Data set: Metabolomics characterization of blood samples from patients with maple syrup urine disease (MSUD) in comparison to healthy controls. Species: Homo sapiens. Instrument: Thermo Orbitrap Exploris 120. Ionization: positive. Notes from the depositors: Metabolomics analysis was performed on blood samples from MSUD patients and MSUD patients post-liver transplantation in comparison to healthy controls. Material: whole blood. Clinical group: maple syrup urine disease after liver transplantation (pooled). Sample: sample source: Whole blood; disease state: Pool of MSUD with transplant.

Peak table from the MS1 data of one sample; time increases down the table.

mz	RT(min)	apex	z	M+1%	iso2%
132.0657	0.61	3.6e5	-	-	-
384.1499	0.61	3.4e5	-	-	-
930.1910	0.61	3.4e5	-	-	-
171.1492	0.61	2.1e5	-	-	-
187.0577	0.61	2.1e5	-	-	-
623.1354	0.61	2.1e5	-	-	-
239.0639	0.61	2.0e5	-	-	-
73.2741	0.61	2.0e5	-	-	-
674.0772	0.61	1.8e5	-	-	-
255.0379	0.61	1.4e5	-	-	-
192.0866	0.61	1.4e5	-	-	-
189.0870	0.61	7.8e5	-	-	-
390.9881	0.61	7.7e5	1	11	99
394.9832	0.61	4.5e5	-	-	-
647.1024	0.61	4.0e5	1	31	49
361.1654	0.61	2.4e5	-	-	-
651.0989	0.61	1.9e5	-	-	-
523.2067	0.61	1.8e5	-	-	-
214.0512	0.61	1.8e5	-	-	-
676.2409	0.61	1.7e5	-	-	-
427.0952	0.61	1.5e5	-	-	-
113.0235	0.61	1.3e5	-	-	-
198.1237	0.61	1.2e5	-	-	-
499.2134	0.61	1.1e5	-	-	-
143.0816	0.61	1.0e5	-	-	-
359.0071	0.62	7.5e5	1	16	-
247.0925	0.62	7.2e5	-	-	-
167.1543	0.62	2.4e5	-	-	-
224.1129	0.62	2.2e5	-	-	-
238.0380	0.62	1.9e5	-	-	-
190.1186	0.62	1.9e5	-	-	-
130.9046	0.62	1.5e5	-	-	-
73.5256	0.62	1.2e5	-	-	-
167.0554	0.62	1.1e5	-	-	-
73.0284	0.62	1.1e5	-	-	-
101.0963	0.62	7.2e5	-	-	-
287.1967	0.62	6.0e5	-	-	-
369.3516	0.62	2.7e5	-	-	-
186.1059	0.62	2.5e5	-	-	-
85.0649	0.62	1.3e5	-	-	-
139.1231	0.62	1.2e5	-	-	-
145.0988	0.62	1.2e5	-	-	-
231.6008	0.62	6.4e5	2	20	-
797.2673	0.62	6.0e5	1	34	-
603.1537	0.62	2.0e5	-	-	-
274.1031	0.63	5.0e5	1	12	-
462.1944	0.63	2.5e5	-	-	-
283.2631	0.63	1.8e5	-	-	-
146.1062	0.63	1.4e5	-	-	-
88.0839	0.63	1.2e5	-	-	-
522.2032	0.63	7.9e5	-	-	-
331.0453	0.63	4.4e5	1	25	-
244.1113	0.63	4.0e5	-	-	-
527.1586	0.63	3.4e5	-	-	-
292.1033	0.63	2.3e5	-	-	-
358.0103	0.63	2.2e5	-	-	-
250.1115	0.63	2.1e5	-	-	-
257.2476	0.63	1.7e5	-	-	-
337.0621	0.63	1.6e5	-	-	-
505.1766	0.63	1.5e5	-	-	-
255.2317	0.63	1.3e5	-	-	-
314.0846	0.63	1.0e5	-	-	-
119.0163	0.64	4.2e5	-	-	-
175.0313	0.64	3.0e5	-	-	-
173.0920	0.64	2.1e5	-	-	-
361.2220	0.64	1.7e5	-	-	-
141.0659	0.64	3.1e5	-	-	-
229.0879	0.64	2.0e5	-	-	-
543.1325	0.64	2.0e5	-	-	-
83.0856	0.64	1.7e5	-	-	-
136.0427	0.64	1.5e5	-	-	-
175.1077	0.65	1.0e6	1	7	-
487.1658	0.65	2.4e5	1	33	-
723.1636	0.65	2.1e5	-	-	-
324.0588	0.65	1.8e5	-	-	-
334.1611	0.65	1.3e5	-	-	-
152.0473	0.65	1.2e5	-	-	-
189.1234	0.65	1.2e5	-	-	-
308.0644	0.65	6.7e5	1	11	-
100.0759	0.65	2.3e5	-	-	-
131.0816	0.65	2.0e5	-	-	-
277.0684	0.65	1.6e5	-	-	-
217.1296	0.65	1.5e5	-	-	-
315.0913	0.65	1.4e5	-	-	-
287.0635	0.65	1.2e5	-	-	-
156.1020	0.65	1.1e5	-	-	-
292.1149	0.65	1.1e5	-	-	-
170.0811	0.65	1.1e5	-	-	-
272.0657	0.65	1.0e5	-	-	-
246.0908	0.66	1.1e6	-	-	-
119.0857	0.66	6.0e5	-	-	-
171.0764	0.66	5.3e5	1	7	-
198.0873	0.66	3.5e5	-	-	-
351.1509	0.66	1.7e5	-	-	-
608.0893	0.66	1.7e5	-	-	-
237.1577	0.66	1.2e5	-	-	-
194.0481	0.66	1.2e5	-	-	-
276.0829	0.66	1.1e5	-	-	-
765.2101	0.66	2.2e5	1	31	-
263.1239	0.66	2.1e5	-	-	-
